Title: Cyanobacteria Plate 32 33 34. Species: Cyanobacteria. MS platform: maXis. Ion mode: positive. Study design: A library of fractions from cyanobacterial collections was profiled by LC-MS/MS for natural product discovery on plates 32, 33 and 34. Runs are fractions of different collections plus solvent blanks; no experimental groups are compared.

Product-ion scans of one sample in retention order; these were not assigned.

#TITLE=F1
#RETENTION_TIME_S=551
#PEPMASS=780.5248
    191.1102: 10%
    217.1614: 9%
    218.1637: 10%
    219.1753: 25%
    232.1789: 10%
    249.1463: 14%
    250.1531: 8%
    259.1694: 100%
    260.1740: 13%
    275.1641: 10%
    304.2025: 17%
    305.2121: 12%
    337.2029: 9%
    475.3334: 8%
    737.4570: 8%
    777.5668: 60%
    778.5724: 35%
    780.5232: 43%

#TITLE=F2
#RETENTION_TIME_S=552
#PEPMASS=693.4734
    179.0793: 2%
    187.1195: 2%
    200.1626: 5%
    201.1282: 2%
    201.1669: 7%
    282.1742: 2%
    293.1736: 3%
    332.2916: 2%
    343.1926: 3%
    385.2370: 3%
    465.2620: 3%
    519.3319: 3%
    690.4290: 3%
    690.5116: 2%
    691.4539: 3%
    691.5091: 3%
    693.4728: 100%

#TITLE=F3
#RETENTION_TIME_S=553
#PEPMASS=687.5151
    144.1023: 2%
    156.1384: 4%
    200.1643: 100%
    201.1678: 12%
    670.4875: 22%
    671.4872: 9%
    687.5118: 18%

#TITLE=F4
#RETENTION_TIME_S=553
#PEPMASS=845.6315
    140.0671: 7%
    221.1398: 5%
    271.2709: 5%
    515.3544: 5%
    845.6324: 100%

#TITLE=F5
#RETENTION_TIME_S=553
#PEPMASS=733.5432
    200.1656: 12%
    375.2386: 5%
    591.2627: 7%
    729.5416: 4%
    730.5524: 7%
    731.4683: 17%
    731.5546: 6%
    733.5428: 100%

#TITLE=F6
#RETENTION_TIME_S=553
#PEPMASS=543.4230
    141.0510: 4%
    151.1133: 4%
    313.1704: 7%
    541.3544: 10%
    543.4221: 100%

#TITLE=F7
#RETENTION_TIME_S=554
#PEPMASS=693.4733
    187.1484: 5%
    191.1785: 5%
    200.1626: 7%
    201.1682: 8%
    385.2309: 11%
    673.4937: 5%
    690.5196: 10%
    691.3245: 5%
    691.4456: 11%
    691.5352: 8%
    693.4727: 100%

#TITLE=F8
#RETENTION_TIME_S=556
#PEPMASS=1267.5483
    613.2416: 2%
    623.3007: 3%
    645.2681: 100%
    646.2727: 40%
    646.3453: 2%
    647.2732: 12%
    648.2708: 3%
    1267.5460: 7%

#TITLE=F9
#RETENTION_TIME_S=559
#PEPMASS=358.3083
    109.1070: 5%
    358.3091: 100%

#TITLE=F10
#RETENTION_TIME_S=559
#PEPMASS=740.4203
    131.0700: 8%
    175.0969: 8%
    206.0991: 5%
    208.0993: 4%
    343.2257: 4%
    364.2562: 5%
    407.2706: 8%
    408.2787: 7%
    409.3526: 4%
    428.3084: 5%
    449.2965: 4%
    535.3245: 100%
    536.3266: 38%
    537.3297: 5%
    538.3255: 5%
    567.2908: 4%
    738.4958: 5%
    740.4199: 100%

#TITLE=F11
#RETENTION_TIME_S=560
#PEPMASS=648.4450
    184.0224: 2%
    200.1636: 5%
    201.1662: 2%
    206.1034: 2%
    219.1216: 3%
    220.1217: 2%
    275.0919: 2%
    310.3096: 2%
    312.3280: 2%
    319.2999: 2%
    392.2494: 2%
    424.2196: 7%
    447.2746: 6%
    645.2560: 2%
    645.4907: 5%
    646.2779: 2%
    646.4961: 2%
    648.4451: 100%

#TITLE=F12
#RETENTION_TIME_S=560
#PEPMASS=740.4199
    175.0977: 9%
    237.1109: 9%
    320.2362: 7%
    338.1986: 6%
    387.3042: 6%
    427.3069: 6%
    431.2704: 6%
    535.3245: 100%
    536.3282: 32%
    537.3306: 10%
    568.3113: 6%
    700.5152: 6%
    736.4954: 7%
    737.4232: 7%
    737.4907: 7%
    737.5689: 17%
    738.5739: 15%
    740.4189: 86%

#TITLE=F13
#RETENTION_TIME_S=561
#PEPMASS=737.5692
    131.0742: 2%
    175.0950: 5%
    208.1065: 2%
    209.1174: 4%
    219.1203: 4%
    237.1108: 9%
    275.1989: 2%
    293.1732: 2%
    363.2483: 4%
    408.2854: 4%
    535.3218: 24%
    536.3234: 7%
    733.5393: 2%
    734.4856: 2%
    734.5422: 4%
    735.4833: 4%
    735.5439: 3%
    737.5681: 100%

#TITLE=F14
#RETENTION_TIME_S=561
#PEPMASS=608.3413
    116.0539: 9%
    121.1001: 5%
    137.0589: 4%
    173.0815: 8%
    191.1376: 5%
    191.1773: 13%
    198.0898: 8%
    231.0656: 28%
    232.0696: 8%
    377.2154: 8%
    380.1916: 10%
    402.1733: 8%
    403.1960: 9%
    403.2462: 100%
    404.2484: 25%
    405.2515: 6%
    605.4037: 8%
    608.3401: 95%

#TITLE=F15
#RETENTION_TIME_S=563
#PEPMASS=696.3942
    199.0951: 2%
    228.1483: 3%
    431.2744: 2%
    491.2983: 100%
    492.3019: 29%
    493.3034: 6%
    523.2701: 5%
    696.3936: 72%

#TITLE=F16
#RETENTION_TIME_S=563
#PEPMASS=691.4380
    116.0534: 11%
    131.0718: 16%
    165.0891: 7%
    175.0972: 20%
    200.1650: 8%
    206.1029: 100%
    207.1064: 11%
    271.1552: 15%
    292.1332: 8%
    319.2268: 18%
    363.2529: 43%
    364.2566: 13%
    383.2771: 37%
    384.2810: 8%
    469.3145: 10%
    491.2985: 25%
    671.4953: 10%
    689.5155: 55%

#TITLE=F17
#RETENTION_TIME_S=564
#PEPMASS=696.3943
    199.0947: 2%
    387.2495: 3%
    491.2993: 100%
    492.3017: 21%
    493.3062: 4%
    523.2681: 3%
    696.3944: 58%

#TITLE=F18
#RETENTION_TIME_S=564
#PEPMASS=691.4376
    121.0652: 12%
    131.0689: 23%
    172.1151: 18%
    175.0974: 60%
    200.1658: 13%
    206.1029: 100%
    207.1043: 12%
    208.1004: 12%
    219.1215: 30%
    271.1549: 21%
    319.2256: 32%
    336.1632: 11%
    363.2540: 46%
    364.2595: 20%
    383.2782: 23%
    407.2773: 11%
    491.2993: 66%
    689.5161: 40%

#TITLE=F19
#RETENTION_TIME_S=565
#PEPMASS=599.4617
    156.1379: 3%
    200.1643: 100%
    201.1676: 8%
    223.1379: 3%
    268.1183: 4%
    297.1299: 3%
    582.4333: 24%
    583.4398: 9%
    584.4362: 4%
    585.4469: 2%
    597.3655: 4%
    597.4372: 4%
    597.5031: 3%
    599.4576: 4%

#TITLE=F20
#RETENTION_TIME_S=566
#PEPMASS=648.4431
    165.0866: 4%
    177.1651: 7%
    200.1675: 7%
    206.1035: 15%
    319.2231: 6%
    335.1420: 4%
    343.1628: 4%
    387.2313: 4%
    447.2734: 36%
    629.4711: 4%
    645.4174: 10%
    645.4879: 43%
    646.2713: 8%
    646.3967: 5%
    646.4957: 27%
    648.4434: 100%

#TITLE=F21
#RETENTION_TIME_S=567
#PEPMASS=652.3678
    155.0680: 3%
    199.0935: 4%
    228.1469: 3%
    387.2507: 3%
    447.2726: 100%
    448.2747: 25%
    449.2773: 4%
    479.2420: 4%
    649.4490: 4%
    652.3665: 65%

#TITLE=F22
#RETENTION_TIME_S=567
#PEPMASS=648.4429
    131.0695: 7%
    165.0881: 3%
    172.1167: 4%
    175.0967: 14%
    206.1032: 29%
    207.1019: 4%
    227.1273: 7%
    247.2083: 6%
    275.2006: 4%
    319.2253: 7%
    335.1495: 4%
    363.2572: 3%
    447.2711: 100%
    448.2741: 5%
    479.2448: 5%
    645.4905: 22%
    646.4928: 17%
    648.4441: 36%

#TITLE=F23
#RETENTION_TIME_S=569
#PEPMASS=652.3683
    171.0615: 3%
    175.0976: 3%
    215.0905: 2%
    228.1490: 3%
    243.1195: 3%
    343.2246: 2%
    359.2164: 3%
    387.2485: 2%
    447.2715: 100%
    448.2764: 24%
    449.2757: 4%
    479.2428: 5%
    480.2444: 2%
    649.4532: 4%
    652.3676: 70%

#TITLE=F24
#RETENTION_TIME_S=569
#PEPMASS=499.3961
    172.0982: 2%
    496.5726: 2%
    497.3860: 3%
    497.5739: 2%
    499.3971: 100%

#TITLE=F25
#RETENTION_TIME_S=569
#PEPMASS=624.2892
    459.2129: 11%
    476.2119: 10%
    499.2101: 13%
    535.2721: 13%
    545.2532: 73%
    546.2611: 21%
    564.2735: 12%
    565.2628: 9%
    573.2485: 25%
    574.2584: 12%
    605.2756: 20%
    606.2726: 16%
    621.3962: 18%
    621.4671: 10%
    622.0284: 100%
    622.4014: 15%
    622.4600: 11%
    624.2906: 57%

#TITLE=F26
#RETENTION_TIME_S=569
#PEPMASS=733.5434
    95.0843: 4%
    115.0752: 8%
    164.0855: 4%
    165.0855: 6%
    172.1139: 4%
    185.0863: 6%
    219.1186: 8%
    219.1523: 4%
    357.2522: 4%
    363.2616: 6%
    429.2881: 4%
    729.5894: 8%
    730.4996: 6%
    730.5892: 7%
    731.4519: 11%
    733.5429: 100%

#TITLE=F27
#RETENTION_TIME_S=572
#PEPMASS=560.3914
    109.1028: 4%
    151.1327: 4%
    191.1786: 5%
    254.0956: 4%
    310.2009: 3%
    488.2982: 5%
    557.4334: 9%
    558.4410: 15%
    560.3931: 100%

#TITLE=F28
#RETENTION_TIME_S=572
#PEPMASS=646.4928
    131.0705: 8%
    141.0560: 7%
    175.0957: 13%
    195.1219: 14%
    200.1636: 11%
    201.1678: 8%
    206.1024: 24%
    263.1712: 7%
    287.2323: 10%
    319.2260: 11%
    321.2434: 7%
    343.2133: 16%
    393.2357: 6%
    445.2957: 9%
    626.4528: 8%
    627.4556: 7%
    643.4862: 8%
    646.4923: 100%

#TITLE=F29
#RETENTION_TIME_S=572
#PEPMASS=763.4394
    129.0529: 2%
    184.0733: 4%
    233.1537: 100%
    234.1576: 18%
    277.1808: 15%
    278.1815: 5%
    321.1645: 4%
    578.5195: 2%
    761.4939: 3%
    763.4381: 4%

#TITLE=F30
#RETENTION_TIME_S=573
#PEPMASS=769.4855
    173.1165: 2%
    184.0711: 1%
    233.1532: 14%
    234.1577: 12%
    235.1591: 3%
    277.1791: 3%
    278.1808: 2%
    279.1881: 1%
    315.2844: 1%
    607.3906: 1%
    765.4376: 2%
    765.5360: 5%
    766.4455: 2%
    766.5354: 4%
    766.6245: 1%
    767.3844: 1%
    769.4868: 100%

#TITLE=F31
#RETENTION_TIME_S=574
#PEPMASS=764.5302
    184.0728: 3%
    231.1562: 2%
    233.1545: 100%
    234.1560: 17%
    235.1586: 3%
    277.1804: 19%
    278.1846: 5%
    387.2374: 2%
    761.5038: 3%
    764.5303: 39%

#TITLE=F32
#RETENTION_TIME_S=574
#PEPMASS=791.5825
    184.0718: 7%
    193.1122: 5%
    216.1425: 100%
    217.1452: 12%
    233.1538: 7%
    289.2044: 7%
    791.5823: 54%

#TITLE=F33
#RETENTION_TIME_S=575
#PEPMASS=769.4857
    141.0615: 7%
    194.9996: 12%
    216.1400: 6%
    233.1524: 16%
    234.1598: 5%
    278.1841: 7%
    303.1948: 7%
    452.8329: 7%
    565.2673: 5%
    765.5363: 7%
    766.4846: 6%
    767.4675: 7%
    769.4843: 100%

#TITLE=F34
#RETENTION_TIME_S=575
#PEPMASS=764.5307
    184.0703: 11%
    233.1533: 100%
    234.1575: 32%
    277.1780: 22%
    575.4877: 7%
    761.4330: 8%
    762.4810: 7%
    762.5648: 5%
    764.5256: 39%

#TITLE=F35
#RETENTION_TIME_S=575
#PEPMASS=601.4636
    133.1051: 5%
    200.1651: 12%
    206.1038: 5%
    582.4310: 7%
    599.3630: 5%
    599.4337: 8%
    601.4623: 100%

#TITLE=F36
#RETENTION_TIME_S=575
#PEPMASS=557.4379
    191.1815: 6%
    200.1667: 7%
    268.2326: 7%
    538.4125: 4%
    554.4509: 5%
    555.4305: 5%
    557.4374: 100%

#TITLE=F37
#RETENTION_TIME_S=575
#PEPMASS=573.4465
    131.0873: 3%
    141.0559: 9%
    172.0980: 5%
    191.1790: 3%
    239.2345: 3%
    240.0836: 2%
    313.2710: 3%
    315.1802: 13%
    397.2948: 13%
    398.2958: 5%
    469.3896: 4%
    470.3936: 2%
    471.3893: 3%
    553.4092: 15%
    554.4138: 12%
    555.4162: 4%
    571.4188: 6%
    573.4482: 100%

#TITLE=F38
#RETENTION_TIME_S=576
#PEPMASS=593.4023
    109.0996: 7%
    134.1081: 10%
    141.0543: 5%
    155.0894: 8%
    187.1485: 6%
    191.1808: 10%
    255.1035: 5%
    271.2639: 5%
    314.0609: 7%
    329.3055: 12%
    330.3066: 8%
    337.1585: 17%
    361.2303: 7%
    387.3327: 7%
    419.2753: 9%
    579.4772: 10%
    591.3956: 12%
    593.4011: 100%

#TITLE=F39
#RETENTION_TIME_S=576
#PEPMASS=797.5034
    184.0754: 14%
    187.1468: 10%
    216.1400: 37%
    217.1461: 21%
    218.1383: 35%
    219.1452: 10%
    411.3340: 9%
    581.3656: 46%
    582.3655: 25%
    607.3795: 28%
    608.3822: 30%
    793.5463: 7%
    794.4825: 8%
    794.5443: 16%
    795.4417: 11%
    795.4999: 15%
    795.9249: 15%
    797.5027: 100%

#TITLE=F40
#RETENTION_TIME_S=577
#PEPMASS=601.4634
    161.1343: 3%
    172.0973: 5%
    200.1606: 5%
    201.1635: 5%
    254.1008: 5%
    255.1457: 4%
    397.2980: 3%
    545.2518: 4%
    601.4653: 100%

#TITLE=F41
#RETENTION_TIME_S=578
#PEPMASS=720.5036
    137.1057: 3%
    141.0593: 2%
    172.1154: 2%
    233.1536: 100%
    234.1570: 14%
    277.1796: 16%
    278.1840: 5%
    358.3080: 2%
    575.2733: 3%
    702.6799: 3%
    703.4772: 3%
    717.4582: 4%
    717.5001: 4%
    718.4694: 2%
    720.5030: 44%

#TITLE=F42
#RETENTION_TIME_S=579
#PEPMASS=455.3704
    225.1036: 4%
    374.1964: 4%
    453.3087: 4%
    455.3710: 100%

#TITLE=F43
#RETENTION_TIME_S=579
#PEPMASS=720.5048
    143.0817: 7%
    175.1369: 6%
    233.1536: 100%
    234.1565: 23%
    235.1647: 6%
    264.1609: 5%
    275.1921: 5%
    277.1796: 18%
    278.1838: 7%
    335.1918: 5%
    419.2772: 5%
    703.4842: 4%
    717.4628: 5%
    718.4728: 7%
    718.5396: 5%
    720.5044: 36%

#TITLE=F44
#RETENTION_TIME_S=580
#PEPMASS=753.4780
    216.1407: 15%
    217.1455: 11%
    218.1371: 13%
    219.1420: 4%
    233.1837: 2%
    537.3405: 44%
    538.3456: 15%
    539.3503: 3%
    563.3561: 33%
    564.3587: 12%
    565.3611: 2%
    692.4681: 2%
    749.5179: 4%
    749.6498: 2%
    750.5223: 2%
    751.4838: 1%
    751.5236: 2%
    753.4788: 100%

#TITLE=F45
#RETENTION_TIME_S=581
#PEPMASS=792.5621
    121.0639: 5%
    147.0795: 6%
    163.1110: 21%
    165.0917: 7%
    193.0858: 10%
    205.1199: 4%
    216.1426: 25%
    218.1425: 4%
    219.1745: 100%
    220.1773: 24%
    231.1429: 4%
    233.1893: 9%
    249.1486: 29%
    250.1531: 5%
    277.2162: 12%
    305.2116: 17%
    306.2134: 4%
    792.5613: 87%

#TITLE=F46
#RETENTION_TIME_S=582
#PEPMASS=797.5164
    163.1129: 3%
    184.0721: 3%
    191.1415: 2%
    193.0855: 2%
    219.1750: 10%
    220.1766: 6%
    249.1457: 4%
    250.1532: 2%
    305.2090: 2%
    306.2153: 2%
    367.3141: 4%
    368.3206: 3%
    582.3591: 2%
    793.5701: 7%
    794.5660: 4%
    795.4990: 4%
    795.5554: 3%
    797.5161: 100%

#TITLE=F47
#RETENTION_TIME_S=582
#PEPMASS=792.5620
    147.0797: 4%
    163.1110: 38%
    165.0918: 6%
    175.0773: 7%
    193.0866: 9%
    203.1417: 6%
    216.1411: 26%
    217.1449: 5%
    219.1747: 100%
    220.1773: 17%
    233.1916: 10%
    249.1483: 36%
    250.1532: 7%
    277.2166: 13%
    305.2114: 18%
    306.2159: 7%
    367.3202: 7%
    792.5627: 91%

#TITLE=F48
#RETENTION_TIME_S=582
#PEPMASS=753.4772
    141.0605: 3%
    175.1298: 3%
    216.1400: 27%
    217.1444: 11%
    218.1393: 14%
    219.1438: 5%
    233.1915: 3%
    537.3404: 32%
    538.3421: 19%
    539.3465: 4%
    563.3539: 37%
    564.3568: 16%
    565.3578: 3%
    692.4724: 3%
    749.5270: 3%
    750.4022: 3%
    751.4744: 7%
    753.4766: 100%

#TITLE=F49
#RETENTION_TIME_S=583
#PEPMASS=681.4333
    141.0523: 5%
    163.1121: 8%
    191.1819: 9%
    234.1548: 8%
    679.4145: 10%
    679.4589: 11%
    681.4339: 100%

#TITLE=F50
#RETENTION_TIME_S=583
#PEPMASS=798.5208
    141.0642: 12%
    143.1136: 9%
    267.1664: 10%
    303.2281: 16%
    306.2090: 9%
    341.1976: 9%
    413.2642: 18%
    433.2556: 8%
    445.3013: 13%
    607.3852: 9%
    734.3849: 8%
    763.4757: 8%
    794.5766: 18%
    795.4983: 18%
    795.5588: 13%
    795.6241: 13%
    796.5020: 32%
    798.5215: 100%

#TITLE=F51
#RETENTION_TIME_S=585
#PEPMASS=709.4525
    216.1415: 10%
    217.1445: 6%
    218.1385: 9%
    219.1418: 4%
    493.3147: 49%
    494.3178: 15%
    495.3192: 4%
    519.3298: 43%
    520.3322: 11%
    521.3343: 2%
    648.4528: 2%
    709.4525: 100%

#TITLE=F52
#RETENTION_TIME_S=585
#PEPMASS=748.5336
    147.0817: 5%
    163.1119: 28%
    165.0903: 3%
    193.0872: 8%
    209.1161: 3%
    216.1426: 100%
    217.1456: 14%
    218.1359: 5%
    219.1748: 90%
    220.1780: 18%
    233.1916: 5%
    249.1494: 33%
    277.2156: 6%
    305.2107: 14%
    306.2160: 3%
    563.3522: 4%
    577.5142: 3%
    748.5370: 80%

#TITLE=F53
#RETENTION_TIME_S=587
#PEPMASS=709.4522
    216.1418: 8%
    217.1441: 7%
    218.1384: 7%
    219.1392: 3%
    493.3141: 54%
    494.3177: 14%
    495.3185: 3%
    519.3301: 50%
    519.4238: 1%
    520.3336: 14%
    521.3380: 3%
    648.4408: 1%
    709.4523: 100%

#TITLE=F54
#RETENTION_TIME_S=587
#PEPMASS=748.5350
    135.0801: 6%
    163.1113: 22%
    172.1138: 10%
    175.0963: 10%
    193.0866: 7%
    216.1422: 100%
    217.1452: 16%
    218.1028: 10%
    218.1377: 10%
    219.1194: 10%
    219.1740: 81%
    220.1790: 6%
    233.1884: 8%
    249.1492: 20%
    277.2141: 11%
    305.2122: 10%
    329.1903: 6%
    748.5355: 60%

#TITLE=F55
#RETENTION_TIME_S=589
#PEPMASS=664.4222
    160.0803: 2%
    216.1410: 15%
    217.1443: 9%
    218.1388: 8%
    219.1431: 1%
    315.1432: 1%
    363.1773: 1%
    449.2868: 39%
    450.2915: 14%
    451.2945: 2%
    475.3030: 25%
    475.3712: 1%
    476.3074: 7%
    477.3090: 1%
    604.4142: 1%
    661.4446: 1%
    662.7554: 1%
    664.4229: 100%

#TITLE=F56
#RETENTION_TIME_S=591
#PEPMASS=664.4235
    216.1422: 11%
    217.1451: 7%
    218.1389: 7%
    449.2882: 40%
    450.2917: 10%
    451.2934: 1%
    475.3037: 22%
    476.3057: 7%
    477.3096: 1%
    604.4218: 1%
    664.4237: 100%

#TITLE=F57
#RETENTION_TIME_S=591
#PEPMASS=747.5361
    160.0779: 4%
    163.1109: 4%
    171.1170: 4%
    184.0720: 4%
    193.0958: 3%
    216.1415: 100%
    217.1449: 17%
    218.1371: 7%
    219.1756: 17%
    220.1749: 5%
    259.1672: 4%
    305.2043: 4%
    577.5178: 4%
    743.6007: 5%
    744.4766: 6%
    744.6104: 4%
    745.4725: 5%
    745.5975: 6%

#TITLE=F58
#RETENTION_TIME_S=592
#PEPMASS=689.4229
    131.0755: 4%
    137.0578: 8%
    144.0845: 6%
    216.1432: 39%
    217.1462: 5%
    249.1499: 4%
    250.1472: 7%
    321.1674: 38%
    322.1708: 5%
    391.2478: 7%
    461.2126: 10%
    462.2136: 6%
    686.4401: 5%
    686.4869: 7%
    687.4335: 13%
    687.4724: 8%
    689.4230: 100%

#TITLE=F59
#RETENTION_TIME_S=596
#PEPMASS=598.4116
    160.0802: 12%
    177.1307: 4%
    191.1787: 7%
    216.1417: 100%
    217.1451: 22%
    218.1384: 8%
    219.1835: 4%
    320.1020: 4%
    341.2015: 4%
    579.4835: 4%
    595.3778: 5%
    596.3695: 4%
    596.5006: 13%

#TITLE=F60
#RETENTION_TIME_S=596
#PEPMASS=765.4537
    121.0993: 10%
    141.0559: 10%
    159.1327: 8%
    175.1327: 8%
    176.0581: 7%
    184.0697: 6%
    232.1179: 78%
    233.1255: 10%
    234.1140: 25%
    249.1422: 6%
    313.2721: 8%
    321.1667: 30%
    322.1705: 19%
    377.1895: 8%
    461.2137: 11%
    467.2674: 9%
    763.4760: 11%
    765.4520: 100%
